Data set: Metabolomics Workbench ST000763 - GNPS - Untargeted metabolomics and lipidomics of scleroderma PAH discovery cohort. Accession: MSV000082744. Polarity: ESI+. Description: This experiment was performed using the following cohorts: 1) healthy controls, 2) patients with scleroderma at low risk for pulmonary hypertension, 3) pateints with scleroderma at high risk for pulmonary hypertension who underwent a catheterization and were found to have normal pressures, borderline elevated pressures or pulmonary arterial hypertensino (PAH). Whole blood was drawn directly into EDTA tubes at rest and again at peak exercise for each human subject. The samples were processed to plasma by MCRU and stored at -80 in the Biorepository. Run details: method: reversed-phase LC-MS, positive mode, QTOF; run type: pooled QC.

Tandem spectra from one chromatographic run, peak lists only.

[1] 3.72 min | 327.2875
57.073 4
59.064 4
81.071 7
88.112 37
89.113 10
89.120 3
98.986 100
100.113 10
105.039 8
109.103 13
151.053 5
152.062 28
153.072 35
155.081 12
168.057 28
174.993 57
215.030 29
215.070 11
225.132 11
226.108 11
228.093 26
233.043 17
239.242 15
240.165 4
251.000 96
251.049 73
268.161 3
309.266 15
309.280 95
309.307 3
310.138 10
310.179 7
310.310 13

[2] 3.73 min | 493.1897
60.084 3
100.114 1
102.129 100
103.088 5
103.131 22
117.009 8
149.021 2
363.164 3
364.176 3
392.290 1
420.223 2
420.253 1
463.177 10
476.300 2
493.188 39

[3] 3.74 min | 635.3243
59.073 2
128.954 1
163.112 2
219.177 9
223.063 1
241.189 2
245.092 1
271.196 3
271.210 1
272.914 1
309.193 3
335.187 1
411.080 2
413.273 2
414.268 1
467.139 18
523.210 23
575.308 10
579.257 11
579.281 9
617.165 4
618.183 23
635.327 100

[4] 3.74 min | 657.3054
229.125 6
266.172 2
267.121 5
317.178 4
319.202 1
413.277 3
414.268 1
566.351 9
595.167 3
597.421 29
597.462 3
616.159 18
616.183 51
639.149 3
640.384 2
640.435 3
657.308 100

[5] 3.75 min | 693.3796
59.066 1
88.117 1
149.023 1
184.071 2
184.078 1
358.301 1
413.257 1
413.285 3
475.347 2
559.381 1
573.271 4
574.176 2
595.547 2
632.178 1
633.174 14
633.208 10
633.263 2
633.427 15
633.452 1
649.263 2
693.377 100

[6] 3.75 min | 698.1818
498.156 1
521.136 8
594.171 16
638.160 100
656.169 10
681.263 1
698.181 67

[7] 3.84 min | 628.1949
73.049 2
147.065 1
149.045 1
207.032 6
223.063 24
241.074 4
266.999 18
281.051 19
297.082 8
341.018 18
355.070 86
371.101 100
389.111 3
429.088 16
445.120 29
593.157 9
611.169 6
628.194 68

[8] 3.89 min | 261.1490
58.063 2
59.050 2
59.064 7
74.096 2
88.112 6
98.976 100
99.981 38
102.126 4
102.133 3
107.069 3
140.000 26
140.967 9
141.005 23
158.996 37
159.031 26
159.049 7
159.999 15
160.037 35
160.055 5
178.055 11
200.016 6
200.052 2
201.024 15
201.051 4
201.061 17
201.200 2
219.061 2
219.119 6
220.055 4
220.096 16
244.131 6

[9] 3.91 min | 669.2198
59.063 15
88.114 1
219.177 3
279.093 4
279.159 1
413.270 4
414.257 1
596.367 1
609.432 1
616.177 8
633.178 1
652.159 1
652.408 1
669.223 100

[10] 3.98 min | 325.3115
55.057 4
67.054 2
71.084 10
81.070 4
83.087 8
83.095 3
88.113 100
95.087 3
97.105 3
100.113 4
109.100 4
121.099 6
127.088 3
129.094 6
135.116 12
157.135 11
163.147 10
171.156 4
180.176 18
182.091 6
191.185 4
195.174 12
208.171 64
223.105 3
224.108 6
224.176 8
226.177 17
238.149 18
238.163 4
242.176 30
242.200 4
269.259 5
283.183 2
289.290 10
307.303 34
308.254 22

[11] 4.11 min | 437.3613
57.073 2
84.082 3
88.113 57
100.118 2
113.133 2
121.028 2
149.024 69
150.026 36
153.069 1
167.034 13
168.035 7
197.112 2
242.264 2
256.972 2
261.149 3
262.146 4
276.172 2
278.219 2
279.159 5
279.176 2
280.163 15
280.176 3
317.026 2
350.220 2
350.340 9
354.194 2
377.194 2
377.332 9
379.315 2
391.283 9
392.287 100
396.296 3
419.389 5
419.402 2
420.237 5
420.312 2

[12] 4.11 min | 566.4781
88.113 20
135.117 1
147.118 2
149.133 1
161.132 2
175.147 1
189.162 1
215.177 1
243.211 2
257.227 1
259.243 1
287.273 1
369.352 100
479.373 3
531.472 2
